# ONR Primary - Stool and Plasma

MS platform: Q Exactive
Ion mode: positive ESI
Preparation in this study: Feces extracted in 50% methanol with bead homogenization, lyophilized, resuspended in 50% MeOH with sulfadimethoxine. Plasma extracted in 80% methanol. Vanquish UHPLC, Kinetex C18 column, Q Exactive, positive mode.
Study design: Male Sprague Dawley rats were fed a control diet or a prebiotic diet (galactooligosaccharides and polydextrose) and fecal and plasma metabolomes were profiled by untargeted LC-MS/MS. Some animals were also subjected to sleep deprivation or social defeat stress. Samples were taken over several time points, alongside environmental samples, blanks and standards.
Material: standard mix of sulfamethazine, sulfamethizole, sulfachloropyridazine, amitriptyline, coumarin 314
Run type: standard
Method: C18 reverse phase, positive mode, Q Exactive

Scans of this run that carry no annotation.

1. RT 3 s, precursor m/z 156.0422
| m/z | rel. int. |
|---|---|
| 156.0421 | 100 |
| 133.9745 | 3 |
| 131.9744 | 23 |
| 130.0628 | 13 |
| 120.0371 | 2 |
| 115.9645 | 7 |
| 113.9639 | 34 |
| 108.9587 | 3 |
| 90.9483 | 13 |
| 74.9384 | 2 |
| 74.0970 | 17 |
| 73.9382 | 2 |
| 72.9377 | 27 |
| 55.9352 | 3 |

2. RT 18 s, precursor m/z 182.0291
| m/z | rel. int. |
|---|---|
| 182.0297 | 5 |
| 176.9812 | 11 |
| 159.0131 | 100 |
| 158.0172 | 7 |
| 156.9979 | 7 |
| 144.9980 | 7 |
| 136.0007 | 5 |
| 133.8372 | 3 |
| 131.9740 | 8 |
| 130.9824 | 17 |
| 123.0418 | 4 |
| 118.9680 | 4 |
| 116.9665 | 12 |
| 113.9641 | 12 |

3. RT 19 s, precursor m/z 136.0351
| m/z | rel. int. |
|---|---|
| 136.0349 | 28 |
| 126.9555 | 2 |
| 122.0194 | 100 |
| 119.0596 | 2 |
| 117.9908 | 2 |
| 117.9597 | 4 |
| 113.0193 | 39 |
| 111.0237 | 2 |
| 104.0090 | 2 |
| 99.0038 | 16 |
| 97.0082 | 13 |
| 95.8990 | 5 |
| 94.9439 | 2 |
| 94.9005 | 3 |
| 93.9466 | 2 |
| 84.9603 | 2 |
| 76.9336 | 5 |
| 75.9361 | 3 |
| 56.9656 | 4 |
| 56.0280 | 1 |

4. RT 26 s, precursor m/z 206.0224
| m/z | rel. int. |
|---|---|
| 206.0230 | 16 |
| 201.0165 | 8 |
| 184.9852 | 38 |
| 184.0070 | 6 |
| 183.0065 | 100 |
| 173.0221 | 17 |
| 153.0142 | 5 |
| 69.0137 | 4 |
| 61.0845 | 4 |

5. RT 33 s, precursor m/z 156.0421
| m/z | rel. int. |
|---|---|
| 156.0421 | 100 |
| 133.9749 | 3 |
| 132.9772 | 3 |
| 132.9428 | 2 |
| 131.9743 | 23 |
| 130.0628 | 9 |
| 117.9814 | 2 |
| 115.9645 | 9 |
| 114.9658 | 2 |
| 113.9640 | 36 |
| 108.9583 | 3 |
| 92.9483 | 3 |
| 90.9482 | 12 |
| 82.0959 | 2 |
| 74.9378 | 2 |
| 74.0971 | 19 |
| 73.9384 | 3 |
| 72.9378 | 25 |
| 58.0452 | 2 |
| 56.9658 | 2 |
| 55.9353 | 2 |

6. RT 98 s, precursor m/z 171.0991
| m/z | rel. int. |
|---|---|
| 171.0993 | 23 |
| 163.9627 | 6 |
| 148.9769 | 100 |
| 148.0187 | 18 |
| 135.9172 | 6 |
| 130.9665 | 25 |
| 125.9612 | 27 |
| 107.9506 | 14 |
| 97.0080 | 13 |
| 89.9400 | 8 |
| 89.0714 | 17 |
| 72.0453 | 10 |
| 54.0124 | 5 |
| 53.9152 | 5 |

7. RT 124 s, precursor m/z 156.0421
| m/z | rel. int. |
|---|---|
| 156.0421 | 100 |
| 133.9741 | 3 |
| 132.9761 | 2 |
| 131.9743 | 30 |
| 130.0630 | 12 |
| 128.9511 | 3 |
| 115.9643 | 9 |
| 114.9666 | 3 |
| 113.9639 | 46 |
| 108.9587 | 3 |
| 106.9952 | 2 |
| 90.9482 | 14 |
| 75.9774 | 2 |
| 74.0973 | 17 |
| 72.9377 | 33 |
| 55.9350 | 2 |

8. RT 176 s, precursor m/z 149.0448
| m/z | rel. int. |
|---|---|
| 149.0446 | 100 |
| 142.1555 | 7 |
| 130.9662 | 26 |
| 130.0288 | 17 |
| 126.9251 | 7 |
| 125.9610 | 32 |
| 122.0192 | 20 |
| 121.0291 | 12 |
| 116.9670 | 12 |
| 107.9505 | 15 |
| 105.9627 | 6 |
| 99.0038 | 10 |
| 93.0369 | 21 |
| 91.0579 | 42 |
| 89.9403 | 8 |
| 75.0268 | 13 |
| 73.0475 | 8 |

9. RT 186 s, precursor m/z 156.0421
| m/z | rel. int. |
|---|---|
| 156.0420 | 100 |
| 133.9743 | 7 |
| 132.9766 | 5 |
| 131.9743 | 52 |
| 130.0630 | 12 |
| 115.9643 | 15 |
| 114.9656 | 6 |
| 113.9639 | 85 |
| 109.9595 | 2 |
| 108.9586 | 4 |
| 92.9485 | 2 |
| 90.9482 | 25 |
| 74.9382 | 4 |
| 74.9312 | 2 |
| 74.0970 | 16 |
| 73.9382 | 5 |
| 72.9604 | 2 |
| 72.9378 | 71 |
| 56.9655 | 4 |
| 56.9210 | 2 |

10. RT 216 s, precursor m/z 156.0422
| m/z | rel. int. |
|---|---|
| 156.0422 | 100 |
| 133.9739 | 4 |
| 132.9756 | 4 |
| 131.9744 | 55 |
| 130.0635 | 10 |
| 115.9642 | 12 |
| 114.9652 | 6 |
| 113.9640 | 91 |
| 108.9586 | 7 |
| 97.9917 | 2 |
| 96.9689 | 2 |
| 90.9482 | 24 |
| 74.9382 | 5 |
| 74.0971 | 15 |
| 73.9383 | 3 |
| 72.9378 | 63 |
| 56.9654 | 4 |

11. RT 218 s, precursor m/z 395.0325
| m/z | rel. int. |
|---|---|
| 395.0330 | 7 |
| 386.0535 | 12 |
| 385.0493 | 100 |
| 370.0243 | 7 |
| 367.0378 | 47 |
| 352.0172 | 6 |
| 349.0241 | 8 |
| 313.2384 | 5 |
| 200.9346 | 5 |
| 85.8999 | 5 |
| 58.9911 | 4 |

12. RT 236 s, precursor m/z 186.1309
| m/z | rel. int. |
|---|---|
| 163.1149 | 100 |
| 163.0027 | 12 |
| 145.1042 | 18 |
| 95.0162 | 37 |
| 93.1270 | 11 |
| 93.0371 | 80 |
| 86.0512 | 12 |
| 84.9602 | 45 |
| 79.0217 | 75 |
| 74.0971 | 19 |
| 72.0156 | 11 |
| 62.9907 | 9 |
| 61.0111 | 18 |

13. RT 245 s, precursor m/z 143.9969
| m/z | rel. int. |
|---|---|
| 143.9960 | 1 |
| 140.0300 | 1 |
| 134.0127 | 5 |
| 122.0194 | 100 |
| 121.9663 | 7 |
| 120.9809 | 9 |
| 120.0239 | 14 |
| 116.9713 | 1 |
| 116.0021 | 1 |
| 104.0091 | 3 |
| 103.9558 | 1 |
| 102.9706 | 19 |
| 97.0080 | 10 |
| 93.0371 | 1 |
| 88.0237 | 10 |
| 84.9603 | 69 |
| 79.0183 | 7 |
| 78.9976 | 2 |
| 72.0815 | 1 |
| 60.9583 | 1 |
| 56.9656 | 5 |

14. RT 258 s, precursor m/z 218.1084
| m/z | rel. int. |
|---|---|
| 218.1086 | 100 |
| 203.0854 | 33 |
| 202.0788 | 3 |
| 194.9440 | 3 |
| 190.9639 | 3 |
| 149.0130 | 3 |
| 115.8381 | 2 |
| 73.0082 | 2 |

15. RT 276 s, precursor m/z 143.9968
| m/z | rel. int. |
|---|---|
| 143.9969 | 1 |
| 140.0300 | 2 |
| 135.0075 | 1 |
| 134.0125 | 5 |
| 122.0194 | 100 |
| 121.9662 | 8 |
| 120.9810 | 8 |
| 120.0236 | 12 |
| 116.0020 | 3 |
| 104.0089 | 2 |
| 102.9706 | 18 |
| 102.0133 | 1 |
| 100.1125 | 1 |
| 97.0287 | 2 |
| 97.0079 | 9 |
| 88.0236 | 35 |
| 84.9602 | 65 |
| 79.0184 | 39 |
| 78.9976 | 2 |
| 70.0132 | 4 |
| 60.9585 | 1 |
| 56.9656 | 7 |

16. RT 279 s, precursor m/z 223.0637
| m/z | rel. int. |
|---|---|
| 223.0629 | 79 |
| 199.9968 | 100 |
| 194.9914 | 18 |
| 176.9804 | 81 |
| 144.0434 | 14 |
| 82.9922 | 12 |

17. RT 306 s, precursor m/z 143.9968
| m/z | rel. int. |
|---|---|
| 143.9968 | 2 |
| 137.9710 | 2 |
| 135.0077 | 1 |
| 134.0124 | 5 |
| 125.9865 | 2 |
| 122.0194 | 100 |
| 121.9663 | 11 |
| 120.9810 | 12 |
| 120.9658 | 2 |
| 120.0237 | 11 |
| 116.9978 | 2 |
| 116.0020 | 3 |
| 114.1151 | 2 |
| 103.9096 | 1 |
| 102.9706 | 20 |
| 100.1125 | 2 |
| 97.9916 | 2 |
| 97.0081 | 9 |
| 88.0237 | 32 |
| 84.9602 | 86 |
| 81.0150 | 1 |
| 79.0184 | 28 |
| 78.9977 | 2 |
| 71.9527 | 1 |
| 62.9297 | 3 |
| 60.9584 | 3 |
| 56.9655 | 8 |

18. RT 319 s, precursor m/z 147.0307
| m/z | rel. int. |
|---|---|
| 143.1572 | 5 |
| 142.0250 | 13 |
| 141.9786 | 6 |
| 130.0288 | 14 |
| 125.0923 | 5 |
| 124.0149 | 100 |
| 123.9643 | 42 |
| 123.0232 | 7 |
| 122.0194 | 17 |
| 120.9919 | 6 |
| 102.9902 | 5 |

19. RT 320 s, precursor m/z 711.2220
| m/z | rel. int. |
|---|---|
| 439.1172 | 3 |
| 417.1053 | 5 |
| 416.1012 | 43 |
| 399.0940 | 7 |
| 398.0908 | 100 |
| 388.0714 | 2 |
| 370.0595 | 5 |
| 360.0736 | 3 |
| 346.0957 | 3 |
| 342.0653 | 1 |
| 334.0959 | 9 |
| 328.0867 | 3 |
| 317.0885 | 1 |
| 316.0853 | 18 |
| 298.0730 | 2 |

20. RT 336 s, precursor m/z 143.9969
| m/z | rel. int. |
|---|---|
| 143.9964 | 2 |
| 138.9914 | 2 |
| 137.9710 | 2 |
| 134.0121 | 8 |
| 122.0194 | 96 |
| 121.9663 | 19 |
| 120.9810 | 10 |
| 120.0240 | 8 |
| 119.9605 | 2 |
| 116.0020 | 3 |
| 113.9103 | 1 |
| 111.0391 | 1 |
| 102.9707 | 25 |
| 101.9507 | 2 |
| 100.1121 | 3 |
| 97.9920 | 2 |
| 97.0292 | 3 |
| 97.0082 | 8 |
| 90.0202 | 2 |
| 88.0236 | 58 |
| 84.9602 | 100 |
| 79.0184 | 63 |
| 78.9977 | 2 |
| 70.0132 | 8 |
| 62.9298 | 4 |
| 60.9585 | 3 |
| 56.9655 | 12 |

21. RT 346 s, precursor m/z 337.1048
| m/z | rel. int. |
|---|---|
| 337.1028 | 100 |
| 301.3449 | 1 |
| 266.3361 | 1 |
| 97.9187 | 1 |
| 84.9071 | 1 |
| 60.0026 | 1 |

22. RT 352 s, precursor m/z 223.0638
| m/z | rel. int. |
|---|---|
| 223.0634 | 57 |
| 199.9964 | 100 |
| 176.9805 | 64 |
| 171.8018 | 26 |
| 155.9742 | 31 |
| 152.1142 | 23 |
| 100.0239 | 26 |
| 78.0121 | 24 |

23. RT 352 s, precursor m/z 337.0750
| m/z | rel. int. |
|---|---|
| 337.0745 | 100 |
| 227.1472 | 5 |
| 98.8513 | 4 |

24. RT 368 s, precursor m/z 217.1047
| m/z | rel. int. |
|---|---|
| 217.1044 | 100 |
| 157.0260 | 10 |
| 115.2987 | 7 |
| 107.2224 | 6 |
| 78.2897 | 6 |
| 60.3821 | 6 |
| 59.3518 | 5 |
| 56.0096 | 5 |

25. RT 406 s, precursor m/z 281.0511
| m/z | rel. int. |
|---|---|
| 281.0518 | 100 |
| 169.1758 | 46 |
| 91.0580 | 50 |
| 82.9453 | 62 |

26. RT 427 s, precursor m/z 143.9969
| m/z | rel. int. |
|---|---|
| 134.0123 | 5 |
| 125.9862 | 3 |
| 122.0197 | 13 |
| 121.9664 | 99 |
| 120.9812 | 7 |
| 120.9652 | 9 |
| 116.0018 | 3 |
| 103.9560 | 6 |
| 102.9707 | 16 |
| 97.0288 | 5 |
| 88.0237 | 92 |
| 84.9603 | 72 |
| 81.0148 | 5 |
| 79.0185 | 100 |
| 72.0812 | 3 |
| 70.0130 | 13 |
| 70.0098 | 3 |
| 62.9298 | 21 |
| 60.9584 | 3 |
| 56.9656 | 15 |

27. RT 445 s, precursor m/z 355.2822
| m/z | rel. int. |
|---|---|
| 355.2822 | 100 |
| 131.0890 | 9 |
| 117.0730 | 11 |
| 107.1089 | 6 |
| 95.0164 | 21 |
| 93.0369 | 14 |
| 79.0217 | 7 |

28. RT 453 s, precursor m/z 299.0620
| m/z | rel. int. |
|---|---|
| 299.0619 | 100 |
| 285.0281 | 11 |
| 284.0316 | 16 |
| 283.0306 | 14 |
| 91.0579 | 9 |
| 77.8852 | 6 |
| 65.9874 | 6 |
| 55.9040 | 6 |
| 50.0445 | 5 |

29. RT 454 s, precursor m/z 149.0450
| m/z | rel. int. |
|---|---|
| 149.0446 | 24 |
| 144.9824 | 43 |
| 140.9509 | 52 |
| 130.0287 | 26 |
| 126.9722 | 49 |
| 121.0287 | 100 |
| 67.9356 | 70 |
| 56.9656 | 26 |

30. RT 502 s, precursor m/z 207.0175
| m/z | rel. int. |
|---|---|
| 207.0171 | 2 |
| 184.0156 | 2 |
| 184.0014 | 17 |
| 166.0974 | 2 |
| 165.9911 | 6 |
| 165.1135 | 7 |
| 156.9915 | 7 |
| 148.0878 | 2 |
| 133.9747 | 49 |
| 124.0871 | 2 |
| 116.9721 | 6 |
| 115.9643 | 100 |
| 113.9639 | 2 |
| 102.9564 | 2 |
| 80.9482 | 3 |
| 74.9380 | 1 |

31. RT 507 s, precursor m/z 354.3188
| m/z | rel. int. |
|---|---|
| 332.3083 | 9 |
| 331.3037 | 41 |
| 313.2915 | 24 |
| 295.3241 | 6 |
| 293.2751 | 6 |
| 290.1414 | 6 |
| 149.0987 | 9 |
| 145.1042 | 8 |
| 131.0886 | 48 |
| 121.0680 | 12 |
| 117.0732 | 45 |
| 107.0527 | 14 |
| 95.0163 | 100 |
| 93.0370 | 55 |
| 91.0578 | 8 |
| 81.0007 | 9 |
| 79.0214 | 46 |
| 77.0059 | 13 |
| 75.0266 | 12 |
| 71.0861 | 16 |
| 63.9112 | 5 |
| 61.0112 | 23 |
| 57.0707 | 9 |

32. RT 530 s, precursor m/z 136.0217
| m/z | rel. int. |
|---|---|
| 136.0216 | 100 |
| 109.0763 | 10 |
| 107.0861 | 5 |
| 94.9001 | 5 |

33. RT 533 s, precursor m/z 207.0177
| m/z | rel. int. |
|---|---|
| 186.9744 | 1 |
| 184.0016 | 15 |
| 175.9627 | 1 |
| 166.0971 | 4 |
| 165.9913 | 7 |
| 165.1137 | 10 |
| 156.9907 | 9 |
| 148.0869 | 4 |
| 142.9754 | 2 |
| 138.9802 | 4 |
| 133.9747 | 52 |
| 124.0870 | 3 |
| 116.9720 | 6 |
| 115.9644 | 100 |
| 113.9639 | 2 |
| 103.9614 | 1 |
| 84.9458 | 1 |
| 80.9480 | 2 |
| 74.9381 | 1 |
| 50.9725 | 1 |
